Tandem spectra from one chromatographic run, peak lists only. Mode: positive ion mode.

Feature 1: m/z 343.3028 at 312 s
83.0863 2
105.0350 46
106.0390 5
107.0512 3
109.1022 3
125.0933 2
149.0617 10
151.1151 2
163.0789 45
164.0826 10
179.0734 2
183.1778 6
209.0667 4
215.0280 2
240.1926 3
240.2377 100
241.2398 18
242.2442 3

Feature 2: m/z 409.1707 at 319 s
105.0709 2
147.1175 2
149.0658 2
153.0348 2
215.0264 2
257.0443 2
407.2489 7
409.1713 100

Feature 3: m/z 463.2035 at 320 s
105.0338 1
119.0851 1
149.0625 1
189.1132 1
233.0858 4
261.1134 1
271.1216 1
341.1662 1
347.1163 17
348.1220 4
349.1263 1
461.1944 2
463.2041 100

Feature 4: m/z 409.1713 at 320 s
149.0295 4
197.0145 3
215.0251 3
407.2164 4
407.2485 8
409.1721 100

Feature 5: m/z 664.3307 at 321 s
141.0722 9
143.0891 15
169.1029 35
185.1020 9
185.1352 13
209.1366 19
227.1487 100
228.1524 9
245.1575 16
287.1725 45
337.1114 69
338.1168 13
347.1885 28
353.1075 41
354.1110 10
369.1758 10
407.2162 16
429.1971 10
489.2180 20
549.2383 31
609.2648 69
661.4133 10

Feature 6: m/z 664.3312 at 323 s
107.0876 12
131.0864 11
169.1042 38
181.1027 12
183.1220 13
185.1375 19
227.1476 100
228.1522 16
245.1581 20
287.1709 41
337.1143 28
347.1953 20
351.2251 10
353.1032 18
353.2047 11
369.1744 11
371.2196 15
407.2171 30
429.1961 20
489.2159 40
549.2423 52
609.2657 96

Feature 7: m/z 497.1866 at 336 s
125.0999 2
129.0541 2
149.0606 2
151.0763 1
157.0851 1
215.0303 1
233.0832 7
259.1002 1
261.1136 22
262.1155 3
267.0552 1
285.0683 1
303.0358 1
305.1044 3
381.1002 8
382.1054 2
495.2476 1
497.1868 100

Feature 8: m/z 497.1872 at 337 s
93.0721 1
105.0346 1
133.0871 1
149.0633 1
151.1157 1
157.0885 2
233.0826 12
234.0869 1
261.1146 23
262.1107 2
267.0631 2
285.0706 1
305.1101 2
375.1487 2
381.1017 9
382.1088 3
494.3195 1
495.3022 2
497.1877 100

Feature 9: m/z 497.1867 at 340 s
129.0526 1
149.0611 1
157.0870 1
233.0826 33
234.0852 5
261.1146 5
262.1170 1
277.0737 1
285.0709 1
305.1024 1
375.1471 1
381.1012 30
382.1045 8
383.1072 1
497.1862 100

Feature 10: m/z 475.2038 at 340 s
105.0339 17
107.0861 3
133.1051 3
149.0269 5
149.0611 100
150.0263 3
150.0658 8
163.0780 16
193.0883 4
233.0836 5
257.1011 10
261.1135 4
262.1158 3
355.1750 7
361.1345 6
415.1870 5
429.3510 4
473.3067 6

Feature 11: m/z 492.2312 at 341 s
105.0331 13
129.0532 4
149.0266 11
149.0617 100
150.0323 3
150.0654 7
157.0879 4
161.0955 3
163.0777 24
193.0578 5
215.0282 3
233.0834 30
261.1208 4
277.0732 16
279.1627 3
285.0712 6
375.1447 4
381.1004 29
489.2864 8
490.2910 4

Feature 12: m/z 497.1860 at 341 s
105.0342 1
129.0538 4
149.0614 1
155.1093 1
157.0861 1
163.0757 1
233.0826 18
234.0868 2
261.1144 8
262.1175 1
277.0734 16
278.0784 2
305.1062 1
375.1486 2
376.1573 1
381.1001 17
382.1048 4
383.1081 1
409.1382 1
497.1859 100

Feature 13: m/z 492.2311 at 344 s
105.0342 47
129.0511 17
149.0246 55
149.0609 86
149.0984 12
163.0781 100
164.0836 13
233.0817 40
261.1136 16
267.0586 9
277.0720 54
375.1504 36
381.1020 19
489.2379 10
489.2914 17
490.2939 14

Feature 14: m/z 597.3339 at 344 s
115.0772 6
125.0963 6
211.0990 8
212.1018 5
227.1290 12
261.1104 8
337.1021 7
351.1840 6
369.1991 7
371.2143 12
389.1669 10
407.0555 13
409.2261 30
576.2917 11
594.2966 6
594.3651 6
595.2160 7
595.3524 49
597.3322 100

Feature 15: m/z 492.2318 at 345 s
89.0611 8
105.0341 33
125.0956 7
129.0545 35
149.0252 36
149.0613 75
150.0241 10
163.0768 100
164.0770 16
193.0921 7
233.0820 24
235.0903 8
261.1124 10
277.0730 77
303.0318 9
319.1530 7
369.1980 7
375.1451 35
381.1019 26
489.2897 11
490.2834 8
492.2324 7

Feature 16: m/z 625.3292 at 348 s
393.9782 3
437.2211 6
455.9952 2
475.9992 3
477.9961 4
540.0129 12
558.0244 4
622.0368 100
623.0409 26
625.3282 21

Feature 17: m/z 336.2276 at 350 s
105.0315 26
149.0614 36
150.0713 20
195.1009 23
247.0912 30
294.2498 32
336.2289 100

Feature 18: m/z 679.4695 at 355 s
321.2116 1
335.2257 5
336.2273 1
337.1086 16
337.2387 1
338.1119 3
349.1511 2
351.1709 2
363.1294 5
364.1364 2
365.1409 36
365.2014 2
365.2359 3
366.1450 8
367.1591 4
367.2079 3
368.1698 1
369.1759 2
369.2025 2
381.1345 3
677.3928 2
679.4681 100

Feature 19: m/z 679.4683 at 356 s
227.1272 2
245.0498 3
247.0865 2
335.2226 5
336.2262 2
337.1089 14
338.1129 2
349.1509 4
363.1266 4
365.1418 39
365.2042 2
365.2370 5
366.1456 8
366.2449 2
367.1628 6
367.2140 10
369.1971 4
381.1354 3
385.1959 2
677.3792 2
677.4527 2
679.4673 100

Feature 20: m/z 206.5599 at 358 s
77.0400 10
95.0502 12
105.0339 100
106.0414 15
117.0006 7
147.9806 6
150.9847 15
160.9935 28
168.9963 7
179.0024 58
197.0148 91

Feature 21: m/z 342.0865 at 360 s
77.0385 3
95.0491 6
105.0343 100
106.0385 8
149.0608 73
150.0644 5
150.9852 18
153.9938 4
163.0768 8
168.9958 7
176.9998 4
194.9755 5
195.0119 11
212.9868 20
220.9911 4
230.9984 8
239.0038 20
240.0059 3
257.0164 3
265.0061 7
267.0144 3
283.0300 25

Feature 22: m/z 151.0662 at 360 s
77.0386 19
78.0418 2
95.0493 31
96.0529 4
105.0356 100
106.0386 16
149.0610 18

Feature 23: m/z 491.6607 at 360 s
105.0339 29
106.0375 2
149.0610 54
150.0643 6
179.0038 3
197.0144 7
215.0252 10
267.0573 5
273.0801 3
285.0677 9
334.1002 100
335.1026 13
336.0977 2
345.0688 3
371.0852 13
372.0882 2
389.0954 9
475.1120 28
476.1151 8

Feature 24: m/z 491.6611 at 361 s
105.0340 29
106.0376 3
149.0608 52
150.0643 6
179.0036 3
197.0144 5
215.0256 10
267.0568 6
273.0814 2
285.0678 9
334.1001 100
335.1029 13
336.0973 2
345.0688 3
371.0851 12
372.0881 3
389.0950 8
390.0977 2
475.1119 28
476.1140 8

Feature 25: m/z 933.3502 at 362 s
469.0532 8
619.2312 100
620.2344 34
621.2330 11
622.2345 3
637.2416 10
638.2440 3

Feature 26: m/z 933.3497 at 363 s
373.2302 3
469.0518 9
619.2313 100
620.2346 34
621.2330 11
622.2351 2
637.2424 11
638.2441 4
669.3364 5

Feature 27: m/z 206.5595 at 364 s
77.0384 20
95.0491 21
96.0516 8
105.0348 92
106.0410 13
117.0026 17
150.9873 13
160.9903 13
179.0023 35
197.0143 100

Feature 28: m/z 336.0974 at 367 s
77.0388 2
95.0496 7
105.0341 100
106.0373 10
149.0608 99
150.0642 18
151.0669 7
160.9933 8
179.0036 25
197.0148 49
198.0188 3
215.0255 82
216.0291 6
233.0360 6
267.0571 9
285.0675 12

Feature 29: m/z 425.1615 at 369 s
105.0348 8
106.0386 4
145.0181 4
149.0596 18
180.9922 7
190.9553 5
197.0146 6
263.0415 4
267.0527 7
271.0764 20
285.0643 6
341.1418 4
425.1628 100

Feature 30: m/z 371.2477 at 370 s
105.0328 28
125.0979 18
149.0613 100
171.1040 4
189.1137 5
215.0222 5
227.0660 5
263.0805 10

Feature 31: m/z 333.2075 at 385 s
105.0336 24
106.0391 2
149.0606 100
150.0648 11
215.0290 4
331.1928 2
333.2049 7

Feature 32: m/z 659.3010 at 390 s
149.0591 5
235.0363 7
289.1161 6
291.0986 23
325.1830 3
331.1918 3
333.2056 4
337.1072 51
338.1128 9
345.1826 100
346.1882 22
347.1624 95
348.1679 14
349.1654 4
351.1238 5
365.1363 5
367.1763 3
469.0504 4
619.2238 4
656.3788 3
657.3802 4

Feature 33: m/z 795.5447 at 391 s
478.2271 1
793.4370 1
793.4847 1
793.9781 1
795.5477 100

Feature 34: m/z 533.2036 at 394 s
105.0333 74
106.0366 8
149.0596 10
163.0760 70
164.0787 5
179.0018 4
197.0133 8
215.0237 11
301.1102 4
341.0721 4
359.0833 5
362.1297 81
363.1335 11
364.1273 3
399.1139 11
400.1151 2
503.1409 100
504.1443 30
505.1462 6
507.1369 2
521.1510 13
522.1560 3

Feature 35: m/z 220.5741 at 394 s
56.9639 5
95.0474 10
105.0340 77
106.0380 8
117.0004 14
148.9908 7
149.9916 6
150.9829 28
160.9933 18
168.9960 14
179.0016 47
197.0123 62
198.0143 5
215.0254 100
216.0273 6

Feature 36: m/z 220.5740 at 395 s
77.0384 5
95.0494 13
105.0348 97
106.0508 5
130.9786 6
150.9839 31
160.9885 14
168.9955 9
179.0026 41
197.0130 57
198.0254 6
215.0234 100
216.0234 11

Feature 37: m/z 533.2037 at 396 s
105.0333 100
106.0370 3
149.0599 12
163.0755 71
164.0792 9
179.0025 9
197.0178 4
215.0222 10
255.0557 3
301.1143 3
359.0801 5
362.1297 96
363.1337 17
399.1143 13
400.1189 4
503.1415 97
504.1416 35
505.1460 7
521.1501 18
522.1580 4
531.3279 6
531.3647 5

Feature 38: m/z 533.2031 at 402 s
105.0332 65
106.0364 6
163.0759 81
164.0795 10
179.0020 4
197.0133 6
209.0659 4
215.0235 12
240.0909 4
301.1108 31
313.0965 4
359.0833 4
362.1292 100
363.1313 13
381.1030 11
399.1133 42
400.1169 10
503.1398 91
504.1430 29
505.1469 6
521.1498 33
522.1525 11

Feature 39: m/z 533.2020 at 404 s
105.0332 83
106.0372 7
149.0604 4
163.0759 100
164.0790 11
179.0027 5
197.0134 10
215.0239 15
240.0922 4
301.1103 34
341.0719 4
359.0814 4
362.1292 88
363.1316 12
381.1032 17
399.1135 58
400.1167 13
503.1395 91
504.1429 27
505.1453 6
521.1498 33
522.1540 11

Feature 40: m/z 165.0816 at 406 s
77.0379 16
95.0488 30
96.0522 3
105.0350 100
106.0375 14

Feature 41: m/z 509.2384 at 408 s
105.0333 63
106.0375 5
163.0758 72
164.0802 11
179.0030 7
179.0692 3
197.0137 7
209.0676 7
215.0244 17
249.0984 6
261.0787 7
301.1100 35
319.0495 9
362.1291 82
363.1336 11
381.1027 11
382.1103 4
399.1124 61
400.1182 14
503.1398 100
504.1414 23
505.1475 5

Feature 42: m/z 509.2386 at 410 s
105.0329 83
106.0365 6
121.0634 5
133.0867 7
163.0755 82
164.0799 7
179.0041 6
197.0130 13
215.0235 20
261.0781 7
295.0810 5
301.1094 37
319.0509 9
362.1277 100
363.1317 9
364.1234 6
381.1030 11
399.1141 42
400.1136 14
503.1403 82
504.1424 34
505.1350 5

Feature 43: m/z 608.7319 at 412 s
89.0622 50
102.0698 21
121.0681 47
124.0843 18
133.0903 100
144.0813 33
147.0853 32
165.0977 27
166.0954 35
177.1183 51
221.1493 10
247.2147 55
248.2160 14
291.2431 26
363.1936 19
365.1481 12
407.2182 45
451.2432 39
452.2514 11
495.2744 27
605.4424 84
606.4473 54

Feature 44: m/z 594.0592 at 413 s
89.0617 54
102.0702 28
121.0683 47
124.0839 29
133.0898 100
144.0823 34
146.0973 18
147.0851 20
149.0946 13
165.0972 18
166.0966 27
177.1190 53
188.1114 18
221.1467 20
247.2144 51
248.2178 12
291.2404 29
363.1930 14
407.2165 34
451.2450 39
495.2729 21
592.3647 14

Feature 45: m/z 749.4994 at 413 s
89.0632 34
102.0713 15
121.0697 23
124.0860 22
133.0919 100
144.0836 24
146.1005 12
147.0867 13
155.1062 13
165.0980 14
166.0985 17
177.1210 49
247.2171 54
291.2458 43
292.2514 10
407.2249 16
451.2517 16
495.2801 14
746.4743 60
746.9763 56
747.4785 30
747.9836 12

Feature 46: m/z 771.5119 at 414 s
89.0630 35
102.0716 20
121.0699 22
124.0862 21
133.0920 100
144.0833 25
155.1064 14
165.0989 17
166.0980 20
177.1210 53
188.1121 15
221.1498 18
247.2173 56
291.2460 54
292.2495 14
407.2228 17
427.1273 14
451.2503 17
768.4874 80
768.9934 76
769.5045 36
769.9965 16

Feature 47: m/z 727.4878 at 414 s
89.0631 45
102.0719 18
121.0700 26
124.0860 23
133.0918 100
144.0838 20
146.1004 15
147.0885 14
155.1062 17
165.0982 16
166.0986 16
177.1212 48
188.1103 12
221.1488 17
247.2176 60
248.2214 12
291.2462 49
407.2248 12
451.2526 14
724.4594 70
724.9622 63
725.4667 32

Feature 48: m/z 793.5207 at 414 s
89.0635 5
121.0694 2
124.0857 2
131.0757 2
133.0921 14
144.0831 4
146.1001 2
147.0873 2
165.1000 2
166.0988 3
177.1207 6
188.1125 2
221.1504 2
247.2173 8
291.2455 6
407.2225 3
451.2519 3
495.2784 2
790.5009 10
791.0071 12
791.5156 7
793.5095 100

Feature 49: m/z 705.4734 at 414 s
133.0915 3
163.0830 3
247.2178 2
365.1535 100
366.1571 20
702.4464 2
702.9484 2

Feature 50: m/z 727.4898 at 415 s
89.0636 45
102.0724 18
121.0701 32
124.0864 22
133.0928 100
144.0844 25
146.1014 14
147.0881 15
155.1075 14
165.0995 18
166.0987 19
177.1220 50
221.1516 12
247.2197 61
291.2477 49
407.2253 16
451.2532 19
495.2833 14
724.4636 82
724.9641 71
725.4693 35
725.9689 15

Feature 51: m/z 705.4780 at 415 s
89.0637 3
121.0706 2
133.0927 6
163.0838 3
177.1214 3
247.2194 4
291.2478 3
365.1557 100
366.1591 20
702.4489 6
702.9503 5
703.4540 2

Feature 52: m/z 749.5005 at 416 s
89.0634 36
102.0727 15
121.0701 21
124.0876 20
133.0926 100
144.0841 28
146.1019 13
147.0883 15
165.0997 17
166.0989 22
177.1219 45
188.1128 17
221.1509 16
247.2195 62
291.2478 55
407.2256 19
451.2542 20
495.2830 13
746.4762 88
746.9803 80
747.4850 39
747.9850 14

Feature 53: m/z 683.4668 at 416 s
89.0638 33
102.0723 22
121.0709 31
124.0869 24
133.0924 93
144.0838 19
147.0885 15
155.1065 13
165.1004 21
166.0994 13
177.1220 44
221.1502 13
247.2193 59
248.2220 12
291.2484 45
365.1556 13
366.1583 14
407.2253 14
451.2535 18
680.4350 100
680.9369 74
681.4384 36

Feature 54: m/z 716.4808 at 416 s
89.0634 49
121.0713 23
133.0925 100
144.0842 32
147.0890 20
149.1043 13
165.0990 19
166.0981 26
177.1216 56
188.1134 16
221.1510 22
247.2196 68
248.2225 17
291.2486 61
292.2500 13
363.1977 15
407.2264 38
451.2544 42
495.2824 27
713.4473 26
713.9460 19
714.4472 14

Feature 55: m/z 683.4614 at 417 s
89.0637 43
102.0727 18
121.0711 34
124.0867 21
133.0929 90
144.0848 19
147.0888 16
155.1063 13
165.1004 18
166.1001 18
177.1222 42
247.2201 64
291.2492 42
365.1573 13
366.1613 14
407.2275 15
451.2565 19
495.2840 13
680.4368 100
680.9389 74
681.4412 39
681.9435 12

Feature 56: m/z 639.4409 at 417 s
89.0639 34
102.0727 15
121.0711 30
124.0867 17
133.0932 84
144.0849 15
146.1026 10
147.0887 14
155.1083 14
165.1001 16
166.1016 9
177.1224 33
247.2197 55
248.2236 12
291.2500 31
407.2275 12
451.2583 12
495.2838 10
636.4084 100
636.9106 65
637.4105 36
637.9128 10

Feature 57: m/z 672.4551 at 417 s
89.0636 45
121.0708 24
133.0930 100
144.0851 38
147.0887 22
165.1000 17
166.0985 23
177.1223 54
188.1138 13
221.1524 17
247.2205 83
248.2228 18
291.2487 56
363.1972 16
407.2261 42
451.2552 55
452.2581 13
495.2847 31
539.3126 12
647.4026 14
669.4202 29
669.9236 13

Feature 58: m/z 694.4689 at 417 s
89.0639 42
121.0708 27
133.0931 100
144.0850 39
147.0893 23
165.0996 14
166.0998 33
177.1223 50
188.1148 17
221.1516 16
247.2200 79
248.2246 16
291.2487 59
292.2529 16
363.2003 15
407.2286 44
451.2567 49
452.2610 14
495.2843 34
669.4161 15
691.4341 40
691.9366 23

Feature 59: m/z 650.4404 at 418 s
89.0632 56
121.0715 32
133.0931 100
144.0849 33
147.0877 25
165.1006 26
166.1000 30
177.1224 48
188.1140 17
221.1521 15
247.2199 95
248.2232 19
291.2491 62
292.2516 18
337.1257 23
363.1976 22
407.2271 52
451.2567 54
452.2623 16
495.2854 37
625.3884 15
647.4028 24

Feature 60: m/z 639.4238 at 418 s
89.0636 4
102.0724 2
121.0704 4
124.0867 2
133.0930 8
144.0846 2
146.1022 1
147.0883 2
149.1039 1
155.1086 1
165.1001 2
166.0988 1
177.1220 3
247.2190 6
291.2495 4
407.2251 2
451.2561 2
495.2856 1
636.4069 11
636.9091 7
637.4109 4
639.4160 100

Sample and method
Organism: Homo sapiens
Acquired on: maXis
Preparation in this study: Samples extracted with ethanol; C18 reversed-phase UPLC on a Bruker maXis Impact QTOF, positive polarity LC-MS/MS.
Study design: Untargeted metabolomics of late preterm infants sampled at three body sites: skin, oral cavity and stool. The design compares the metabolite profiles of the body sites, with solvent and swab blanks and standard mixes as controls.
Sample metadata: clinical group: healthy late preterm infant; method: C18 RP-UPLC maXis Impact positive mode; material: skin swab
MassIVE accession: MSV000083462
